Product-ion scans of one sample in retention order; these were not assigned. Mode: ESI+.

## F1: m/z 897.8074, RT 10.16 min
261.2220:6 550.4897:6 574.4890:6 575.5020:13 576.5050:24 597.4866:42 598.4901:74 599.5017:64 600.5041:99 601.5179:44 602.5204:78 604.5375:7 623.5005:7 624.5054:16 626.5209:9 862.7339:15 880.7421:100 894.8805:6

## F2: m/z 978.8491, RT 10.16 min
83.0885:1 100.1142:7 184.0747:1 599.4861:1 602.5330:1 612.4556:1 649.5328:1 784.5759:1 784.6016:2 820.7377:1 918.6677:1 925.7971:2 943.7689:1 943.8167:2 961.7935:1 975.6771:1 975.7146:1 978.8398:100

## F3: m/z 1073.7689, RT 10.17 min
116.9681:4 195.0369:100 1073.7610:100

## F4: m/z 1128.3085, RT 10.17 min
207.0323:1 221.0851:3 281.0508:4 295.1046:2 299.0641:1 341.0169:3 355.0696:11 369.1181:1 415.0382:2 429.0858:12 503.1060:4 577.1166:1 651.1407:1 873.1747:1 1095.2550:1 1111.2843:2 1124.6304:1 1128.3062:100

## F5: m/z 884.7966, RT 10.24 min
264.2698:11 561.4842:11 563.4980:26 575.4991:13 580.8243:8 585.4860:36 586.5903:10 587.4999:100 589.5164:64 597.4846:39 599.5002:67 601.5175:20 603.5302:8 611.5021:9 625.5154:15 849.7276:8 866.8249:80 867.7361:64

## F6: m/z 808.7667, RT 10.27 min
507.4384:4 509.4542:100 521.4519:15 523.4694:22 535.4703:69 537.4859:38 549.4857:93 551.5018:7 563.5013:86 565.5174:4 577.5164:16 591.5322:10 791.7117:3

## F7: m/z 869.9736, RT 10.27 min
250.2521:30 509.4457:34 523.4679:29 535.4697:35 549.4866:55 551.4985:100 563.4980:68 571.4678:36 572.4740:44 573.4777:36 573.4962:37 575.4954:69 576.5062:27 577.5303:27 811.5928:40 811.6409:31 852.8246:32 853.7119:45

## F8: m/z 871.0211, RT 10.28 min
233.1913:9 261.2221:6 313.2740:8 339.2905:3 523.4740:5 549.4838:24 551.5020:28 571.4686:29 573.4863:100 575.5031:77 577.5130:7 597.4847:85 599.5012:51 601.5171:10 603.5325:26 625.5129:6 835.7095:6 853.7231:66

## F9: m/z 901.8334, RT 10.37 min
59.0633:18 577.5099:15 578.5164:25 579.5224:30 580.5265:23 597.8614:16 599.4963:14 600.5027:49 601.5092:82 602.5157:100 603.5241:80 604.5290:76 605.5369:27 606.5410:20 627.5233:21 628.5270:20 866.7541:11 884.7648:95

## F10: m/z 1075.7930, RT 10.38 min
116.9689:4 195.0364:100 880.7396:3 881.7411:13 1075.7815:96

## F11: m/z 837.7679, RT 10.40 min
59.0637:1 537.4849:15 538.4900:28 549.4841:3 550.4921:5 563.4958:13 564.5024:27 566.5228:1 577.5184:7 578.5197:19 591.5267:1 592.5357:4 820.7432:1 837.7654:100

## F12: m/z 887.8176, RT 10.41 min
564.5013:4 576.5050:3 587.4985:27 588.5031:51 589.5170:56 590.5191:100 591.5311:10 592.5351:19 599.4982:27 600.5040:57 601.5154:20 602.5176:44 604.5279:5 614.5184:7 628.5335:4 852.7449:6 869.8463:22 870.7559:51

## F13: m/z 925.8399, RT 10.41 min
313.2545:13 314.2540:8 339.2883:12 576.5018:8 577.5160:35 578.5201:58 601.5167:10 602.5187:15 603.5317:44 604.5353:80 625.5169:48 626.5203:100 627.5316:10 628.5324:21 651.5319:30 652.5359:65 890.7621:8 908.7751:91

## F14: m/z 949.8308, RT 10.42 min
293.2229:3 311.2338:6 312.2439:3 602.5173:6 603.5336:58 604.5335:100 627.5408:4 628.5336:14 647.5018:8 648.5061:9 649.5096:11 650.5203:30 651.5396:5 652.5305:9 676.5232:3 914.7623:4 932.7747:25 946.6944:3

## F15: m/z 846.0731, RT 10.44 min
252.2673:9 509.4535:9 523.4720:19 537.4979:17 546.5609:46 547.4670:58 548.4719:37 549.4878:100 551.4863:13 551.5068:12 573.4864:70 574.4937:12 575.5055:25 600.4901:12 600.5142:10 601.4943:17 601.5246:52 828.8337:17

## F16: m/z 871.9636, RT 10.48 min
252.2677:14 572.5716:86 573.4955:60 574.4888:61 574.5062:39 574.5990:29 575.4972:100 576.4984:31 597.4808:29 598.4638:15 598.5029:31 599.5039:30 600.5153:46 600.5994:24 601.5078:31 813.6758:28 854.7223:35 854.7531:16

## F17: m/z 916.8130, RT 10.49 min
59.0638:17 611.8767:38 612.8822:100 613.8892:54 614.8933:5 916.8087:69

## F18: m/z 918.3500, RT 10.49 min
611.8948:4 612.8833:28 613.8876:100 614.8956:27 918.3439:72

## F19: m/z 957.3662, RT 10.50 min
59.0636:7 100.1134:3 957.3615:100

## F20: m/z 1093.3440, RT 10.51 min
116.9690:4 195.0359:100 196.0404:4 237.0822:35 997.7689:4 1093.3315:98

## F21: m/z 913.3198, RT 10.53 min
264.2680:3 591.5327:4 592.5323:2 607.8517:3 608.8582:27 609.8638:33 610.8712:26 611.8749:19 612.8813:10 613.5172:1 613.8899:4 614.6232:3 894.8617:10 895.8637:8 896.7661:1 905.7535:3 913.3152:100

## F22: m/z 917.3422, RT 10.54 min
611.8776:11 612.8826:93 613.8900:64 614.8932:7 917.3398:100

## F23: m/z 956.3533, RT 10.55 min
59.0634:6 100.1131:3 602.4878:1 654.5383:1 655.5547:1 762.5861:1 920.8412:1 938.8050:1 938.9043:1 939.7869:1 939.8907:1 956.3540:100

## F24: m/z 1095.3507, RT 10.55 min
116.9680:5 195.0360:95 237.0812:5 879.7570:4 1095.3440:100

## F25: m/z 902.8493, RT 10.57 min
573.4870:4 577.5134:6 578.5200:11 579.5234:10 599.4997:4 600.5048:16 601.5135:39 602.5203:73 603.5255:100 604.5358:51 605.5400:60 606.5490:5 607.5577:7 628.5357:9 629.5414:14 867.7643:6 885.7775:39

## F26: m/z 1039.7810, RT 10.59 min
116.9680:3 181.1362:3 195.0361:69 578.5364:3 604.5466:8 625.5136:8 857.7414:3 877.7983:23 881.7531:100 882.7452:9 957.7621:6 1004.7760:5 1021.9752:4

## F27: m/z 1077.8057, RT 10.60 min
116.9692:3 184.0712:3 195.0355:54 876.7863:3 881.7538:6 882.7456:14 882.7794:5 883.7576:91 1077.7914:100

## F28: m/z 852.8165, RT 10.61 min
550.4895:5 551.4996:27 552.5042:65 553.5080:64 577.5173:31 578.5197:91 579.5229:100 606.5496:3 607.5544:5 835.7614:4

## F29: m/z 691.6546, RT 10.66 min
161.1324:3 369.3504:80 370.3543:100

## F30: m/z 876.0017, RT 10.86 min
551.4987:9 575.5027:40 576.5018:100 577.5131:60 578.5204:72 579.5315:10 601.5161:39 602.5181:94 602.6193:6 603.5303:17 604.5318:9 858.7552:17 858.8619:4

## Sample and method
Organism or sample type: Homo sapiens
Clinical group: bipolar disorder (type I)
Method: positive mode QTOF
Material: fasted plasma
Project: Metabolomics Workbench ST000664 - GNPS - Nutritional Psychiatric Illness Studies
